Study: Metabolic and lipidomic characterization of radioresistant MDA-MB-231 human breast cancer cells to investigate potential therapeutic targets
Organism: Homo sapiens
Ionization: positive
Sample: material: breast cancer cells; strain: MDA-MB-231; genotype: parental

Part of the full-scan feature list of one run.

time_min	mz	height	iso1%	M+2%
0.71	612.3	1.8e4	-	-
0.71	626.8	1.8e4	-	-
0.71	758.2	3.5e4	-	-
0.71	814.6	2.5e4	-	-
0.71	799.7	2.0e4	-	-
0.71	480.6	2.0e4	-	-
0.71	1087.8	1.9e4	-	-
0.71	615.3	1.8e4	-	-
0.71	843.2	1.7e4	-	-
0.71	1168.5	2.5e4	-	-
0.71	704.5	2.1e4	-	-
0.71	806.5	2.0e4	-	-
0.71	561.1	1.8e4	-	-
0.71	676.1	1.7e4	-	-
0.72	800.4	3.2e4	-	-
0.72	759.7	3.0e4	-	-
0.72	595.7	2.0e4	-	-
0.72	615.1	1.8e4	-	-
0.72	1036.6	2.7e4	-	-
0.72	608.8	2.7e4	-	-
0.72	775.1	2.7e4	68	-
0.72	792.5	2.5e4	-	-
0.72	769.4	1.8e4	-	-
0.72	789.9	2.8e4	-	-
0.72	703.4	2.5e4	-	-
0.72	562.5	2.2e4	-	-
0.72	799.0	2.2e4	-	-
0.72	744.7	1.7e4	-	-
0.72	945.3	1.7e4	-	-
0.72	748.5	2.3e4	-	-
0.72	707.4	1.8e4	-	-
0.72	796.6	2.7e4	-	-
0.72	600.8	2.4e4	-	-
0.72	612.9	2.3e4	59	-
0.72	1059.7	2.1e4	-	-
0.72	822.5	1.8e4	-	-
0.72	629.0	1.8e4	-	-
0.73	816.7	3.1e4	77	-
0.73	1035.9	2.7e4	-	-
0.73	1042.3	2.1e4	77	-
0.73	1042.7	2.1e4	-	-
0.73	1070.0	2.0e4	-	-
0.73	815.9	1.9e4	-	-
0.73	946.5	1.9e4	-	-
0.73	809.0	1.8e4	-	-
0.73	1019.4	1.8e4	-	-
0.73	594.8	3.8e4	-	-
0.73	985.2	3.2e4	-	-
0.73	564.2	3.2e4	47	-
0.73	610.9	3.1e4	-	-
0.73	1035.4	2.8e4	89	-
0.73	768.5	2.8e4	-	-
0.73	1169.4	2.2e4	-	-
0.73	822.7	2.1e4	-	-
0.73	1036.3	3.2e4	-	-
0.73	718.5	3.0e4	-	-
0.73	834.7	2.4e4	-	-
0.73	586.1	1.7e4	-	-
0.73	770.5	1.7e4	-	-
0.73	783.6	2.7e4	-	-
0.73	508.7	2.5e4	-	-
0.73	595.9	2.5e4	-	-
0.73	1038.1	2.2e4	-	-
0.73	809.1	2.1e4	-	-
0.73	617.0	2.0e4	-	-
0.73	1021.4	1.8e4	-	-
0.73	680.1	1.8e4	-	-
0.73	733.9	2.7e4	-	-
0.73	610.2	2.7e4	-	-
0.73	815.4	2.5e4	-	-
0.73	608.7	2.3e4	-	-
0.73	810.8	2.3e4	-	-
0.73	625.4	2.1e4	-	-
0.73	823.1	1.9e4	-	-
0.74	808.5	2.9e4	-	-
0.74	812.4	2.9e4	-	-
0.74	610.0	2.6e4	-	-
0.74	735.8	2.0e4	-	-
0.74	624.9	1.9e4	-	-
0.74	579.4	1.9e4	-	-
0.74	896.0	3.3e4	-	-
0.74	824.7	2.1e4	-	-
0.74	834.9	2.1e4	-	-
0.74	1043.6	2.1e4	-	-
0.74	825.8	1.9e4	-	-
0.74	730.5	1.9e4	-	-
0.74	910.1	1.8e4	-	-
0.74	813.7	1.7e4	-	-
0.74	759.6	3.1e4	-	-
0.74	783.0	2.7e4	-	-
0.74	612.0	2.0e4	-	-
0.74	756.5	1.8e4	-	-
0.74	1057.3	1.8e4	-	-
0.74	721.4	2.7e4	-	-
0.74	776.2	2.2e4	-	-
0.74	756.4	2.1e4	-	-
0.74	668.1	1.7e4	-	-
0.74	535.3	1.7e4	-	-
0.74	578.9	3.5e4	-	-
0.74	719.7	2.4e4	-	-
0.74	703.5	2.0e4	-	-
0.75	748.6	2.9e4	-	-
0.75	814.9	2.0e4	-	-
0.75	805.6	2.0e4	-	-
0.75	561.2	1.8e4	-	-
0.75	796.4	2.5e4	-	-
0.75	707.5	2.9e4	-	-
0.75	816.2	2.6e4	-	-
0.75	790.4	2.6e4	51	-
0.75	1034.2	2.4e4	-	-
0.75	784.0	2.4e4	-	-
0.75	684.1	2.1e4	-	-
0.75	813.3	1.9e4	-	-
0.75	770.5	1.7e4	-	-
0.75	585.1	3.6e4	46	-
0.75	706.5	2.9e4	-	-
0.75	800.0	2.7e4	-	-
0.75	1169.5	2.3e4	-	-
0.75	772.8	2.2e4	-	-
0.75	808.1	2.1e4	-	-
0.75	809.4	2.0e4	-	-
0.75	837.3	1.8e4	-	-
0.75	1058.1	1.8e4	73	-
0.75	596.3	1.7e4	-	-
0.76	718.2	2.4e4	-	-
0.76	799.0	2.4e4	-	-
0.76	833.9	2.3e4	-	-
0.76	600.9	2.1e4	-	-
0.76	703.4	2.1e4	-	-
0.76	1043.0	1.9e4	93	-
0.76	777.6	1.8e4	-	-
0.76	565.1	1.7e4	-	-
0.76	798.6	2.7e4	-	-
0.76	600.6	2.1e4	-	-
0.76	591.0	1.8e4	-	-
0.76	774.7	3.4e4	-	-
0.76	576.4	2.4e4	-	-
0.76	1033.2	2.2e4	-	-
0.76	670.2	2.2e4	-	-
0.76	687.3	1.7e4	-	-
0.76	792.2	1.7e4	69	-
0.76	706.6	2.9e4	-	-
0.76	608.9	2.6e4	-	-
0.76	1015.4	2.4e4	55	-
0.76	577.3	2.2e4	-	-
0.76	1168.2	2.6e4	-	-
0.76	795.5	2.3e4	-	-
0.76	1042.5	2.1e4	84	-
0.77	592.9	2.6e4	-	-
0.77	704.4	2.2e4	-	-
0.77	585.4	2.2e4	-	-
0.77	677.1	2.0e4	-	-
0.77	594.0	2.0e4	-	-
0.77	775.5	2.0e4	-	-
0.77	773.4	1.9e4	-	-
0.77	824.1	1.8e4	-	-
0.77	504.6	1.8e4	-	-
0.77	814.8	2.7e4	-	-
0.77	1019.5	2.0e4	-	-
0.77	616.6	1.9e4	-	-
0.77	814.7	2.3e4	-	-
0.77	537.3	2.3e4	-	-
0.77	832.5	1.9e4	-	-
0.77	563.8	1.9e4	-	-
0.77	533.2	1.8e4	-	-
0.77	1131.2	1.9e4	-	-
0.77	675.8	1.8e4	-	-
0.77	817.1	3.6e4	-	-
0.77	816.4	3.1e4	-	-
0.77	985.4	3.0e4	-	-
0.77	805.0	2.9e4	-	-
0.77	532.5	2.2e4	-	-
0.77	794.4	2.1e4	-	-
0.77	1168.8	2.0e4	-	-
0.77	563.9	1.8e4	-	-
0.77	831.7	1.7e4	-	-
0.78	595.7	2.8e4	-	-
0.78	812.6	2.2e4	-	-
0.78	896.9	2.1e4	-	-
0.78	944.0	2.0e4	-	-
0.78	905.8	1.8e4	-	-
0.78	797.8	1.7e4	-	-
0.78	593.0	2.8e4	-	-
0.78	1041.9	2.3e4	-	-
0.78	508.8	2.2e4	-	-
0.78	768.5	2.2e4	-	-
0.78	895.3	2.1e4	-	-
0.78	598.5	1.9e4	-	-
0.78	908.9	1.8e4	-	-
0.78	685.1	1.8e4	-	-
0.78	1062.8	1.7e4	-	-
0.78	758.2	3.6e4	-	-
0.78	1014.4	3.5e4	-	-
0.78	578.1	3.2e4	-	-
0.78	640.8	1.9e4	-	-
0.78	797.6	2.2e4	-	-
0.78	598.8	2.0e4	-	-
0.78	703.2	1.8e4	-	-
0.78	1082.6	1.7e4	65	-
0.79	735.5	2.4e4	-	-
0.79	815.5	2.3e4	-	-
0.79	772.6	2.1e4	-	-
0.79	810.9	2.1e4	-	-
0.79	986.6	1.9e4	-	-
0.79	1129.1	1.9e4	-	-
0.79	720.0	1.9e4	-	-
0.79	1070.2	1.8e4	-	-
0.79	835.2	1.7e4	72	-
0.79	704.9	1.7e4	-	-
0.79	578.7	3.7e4	50	-
0.79	784.3	3.7e4	-	-
0.79	816.9	3.2e4	-	-
0.79	721.5	2.9e4	-	-
0.79	896.2	2.6e4	-	-
0.79	576.8	2.6e4	-	-
0.79	780.3	2.1e4	-	-
0.79	537.0	2.0e4	-	-
0.79	616.5	2.0e4	-	-
0.79	806.4	1.7e4	-	-
0.79	782.6	3.6e4	-	-
0.79	813.5	2.1e4	-	-
0.79	730.6	1.9e4	-	-
0.79	616.9	1.8e4	-	-
0.79	718.4	2.9e4	-	-
0.79	508.6	2.7e4	-	-
0.79	1170.4	2.3e4	-	-
0.79	676.3	1.9e4	-	-
0.79	759.7	3.2e4	-	-
0.79	611.4	2.7e4	-	-
0.79	810.2	2.5e4	80	-
0.79	814.3	2.3e4	-	-
0.79	576.0	2.2e4	-	-
0.79	607.1	2.0e4	-	-
0.79	894.8	1.9e4	-	-
0.79	1155.5	1.9e4	-	-
0.79	1072.6	1.8e4	-	-
0.80	768.5	2.9e4	-	-
0.80	1014.6	2.9e4	-	-
0.80	1168.2	2.2e4	104	-
0.80	833.9	2.1e4	-	-
0.80	843.9	1.9e4	-	-
0.80	623.1	1.8e4	-	-
0.80	563.8	2.1e4	-	-
0.80	806.5	2.0e4	-	-
0.80	608.3	1.9e4	-	-
0.80	703.8	1.8e4	-	-
0.80	748.2	1.7e4	-	-
0.80	896.4	2.8e4	-	-
0.80	833.2	2.2e4	-	-
0.80	704.6	2.1e4	-	-
0.80	816.6	3.2e4	-	-
0.80	758.2	3.2e4	-	-
0.80	610.9	3.0e4	-	-
0.80	1082.2	2.3e4	-	-
0.80	824.9	2.1e4	-	-
0.80	834.6	1.8e4	-	-
0.81	577.8	2.5e4	-	-
0.81	1038.5	2.3e4	-	-
0.81	624.8	2.2e4	-	-
0.81	838.5	2.1e4	-	-
0.81	776.4	2.0e4	-	-
0.81	840.2	1.7e4	-	-
0.81	705.6	1.7e4	-	-
0.81	532.2	3.7e4	34	-
0.81	796.5	2.8e4	-	-
0.81	822.5	2.7e4	-	-
0.81	1036.5	2.6e4	-	-
0.81	811.5	2.2e4	-	-
0.81	792.5	2.1e4	-	-
0.81	1024.6	1.9e4	-	-
0.81	1044.7	1.9e4	78	-
0.81	759.3	3.0e4	-	-
0.81	895.6	2.9e4	75	-
0.81	783.6	2.5e4	-	-
0.81	504.6	2.1e4	-	-
0.81	747.0	2.6e4	-	-
0.81	627.2	2.3e4	-	-
0.81	897.2	2.2e4	-	-
0.81	824.6	2.0e4	-	-
0.81	837.1	1.9e4	-	-
0.81	562.4	1.7e4	-	-
0.81	1037.0	2.4e4	-	-
0.81	833.4	2.1e4	-	-
0.81	1033.6	1.9e4	-	-
0.81	1055.4	1.9e4	86	-
0.81	748.5	1.8e4	-	-
0.81	823.2	1.8e4	-	-
0.81	1042.9	1.8e4	84	-
0.82	808.6	2.9e4	-	-
0.82	798.2	2.1e4	-	-
0.82	576.0	2.0e4	-	-
0.82	894.9	2.0e4	-	-
0.82	537.5	1.8e4	-	-
0.82	836.8	1.7e4	-	-
0.82	564.2	3.1e4	-	-
0.82	704.4	2.5e4	-	-
0.82	1086.1	2.4e4	-	-
0.82	794.5	2.3e4	-	-
0.82	1034.5	2.2e4	-	-
0.82	611.9	2.2e4	-	-
0.82	721.6	2.2e4	-	-
0.82	894.9	2.1e4	-	-
0.82	898.0	2.0e4	-	-
0.82	722.4	1.9e4	-	-
0.82	813.4	1.8e4	-	-
0.82	780.6	1.7e4	-	-
0.82	772.9	2.3e4	-	-
0.82	834.8	2.0e4	-	-
0.82	593.3	2.0e4	-	-
0.82	805.9	1.8e4	-	-
0.82	1009.0	3.2e4	-	-
0.82	609.7	3.0e4	-	-
0.82	537.2	2.3e4	-	-
0.82	522.8	2.1e4	-	-
0.82	822.9	2.0e4	-	-
0.82	763.6	1.9e4	64	-
0.82	1063.6	1.8e4	-	-
0.82	815.8	2.5e4	-	-
0.82	840.8	2.1e4	-	-
0.82	806.0	1.8e4	-	-
0.82	813.0	1.8e4	-	-
0.83	578.3	3.0e4	-	-
0.83	810.6	3.0e4	-	-
0.83	809.5	2.3e4	-	-
0.83	600.9	1.8e4	-	-
0.83	1070.2	1.7e4	-	-
0.83	721.4	3.1e4	-	-
0.83	592.9	2.8e4	-	-
0.83	1014.5	2.5e4	-	-
0.83	626.8	2.1e4	-	-
0.83	1040.0	2.0e4	-	-
0.83	599.0	1.9e4	-	-
0.83	1061.1	1.8e4	-	-
0.83	747.5	2.8e4	-	-
0.83	776.2	2.7e4	-	-
0.83	576.7	2.6e4	-	-
0.83	671.2	2.0e4	-	-
0.83	613.1	1.9e4	-	-
0.83	642.0	1.8e4	57	-
0.83	762.3	3.3e4	-	-
0.83	797.2	1.9e4	-	-
0.83	920.8	1.9e4	-	-
0.83	1008.0	1.9e4	-	-
0.83	601.2	1.7e4	-	-
0.83	822.1	1.7e4	-	-
0.83	799.9	3.1e4	-	-
0.83	827.6	1.7e4	-	-
0.84	508.7	2.8e4	-	-
0.84	614.7	2.5e4	-	-
0.84	565.2	2.5e4	52	-
0.84	684.1	2.2e4	52	-
0.84	1020.9	1.7e4	-	-
0.84	1084.2	1.7e4	75	-
0.84	814.5	2.7e4	-	-
0.84	563.7	2.2e4	-	-
0.84	627.0	2.1e4	-	-
0.84	625.2	2.0e4	-	-
0.84	833.1	2.0e4	-	-
0.84	609.4	2.0e4	-	-
0.84	1156.1	1.8e4	-	-
0.84	782.5	3.4e4	61	-
0.84	896.2	2.4e4	91	-
0.84	609.8	2.3e4	-	-
0.84	1032.2	1.7e4	-	-
0.84	704.6	2.9e4	48	-
0.84	612.2	2.1e4	-	-
0.84	1042.2	2.0e4	-	-
0.84	782.2	1.9e4	-	-
0.84	821.6	1.9e4	-	-
0.84	677.1	1.8e4	-	-
0.84	592.3	1.8e4	-	-
0.84	777.0	1.8e4	-	-
0.84	944.1	1.7e4	-	-
0.84	843.2	1.7e4	-	-
0.84	824.2	2.3e4	-	-
0.84	590.7	1.8e4	-	-
0.85	562.7	3.5e4	-	-
0.85	805.0	2.8e4	-	-
0.85	671.4	1.9e4	-	-
0.85	504.6	1.9e4	-	-
0.85	1040.1	1.7e4	-	-
0.85	832.7	2.5e4	-	-
0.85	805.5	2.2e4	-	-
0.85	1088.1	1.8e4	-	-
0.85	750.5	1.7e4	-	-
0.85	798.4	2.5e4	-	-
0.85	774.8	2.4e4	-	-
0.85	1033.0	2.0e4	95	-
0.85	809.1	1.7e4	-	-
0.85	535.2	1.7e4	-	-
0.85	768.6	2.9e4	-	-
0.85	834.0	2.1e4	-	-
0.85	1037.6	2.0e4	-	-
0.85	1086.5	1.8e4	-	-
0.85	759.8	3.4e4	-	-
0.85	721.4	2.8e4	-	-
0.85	799.6	2.5e4	-	-
0.85	811.6	2.4e4	-	-
0.85	792.5	2.3e4	-	-
0.85	522.4	2.0e4	-	-
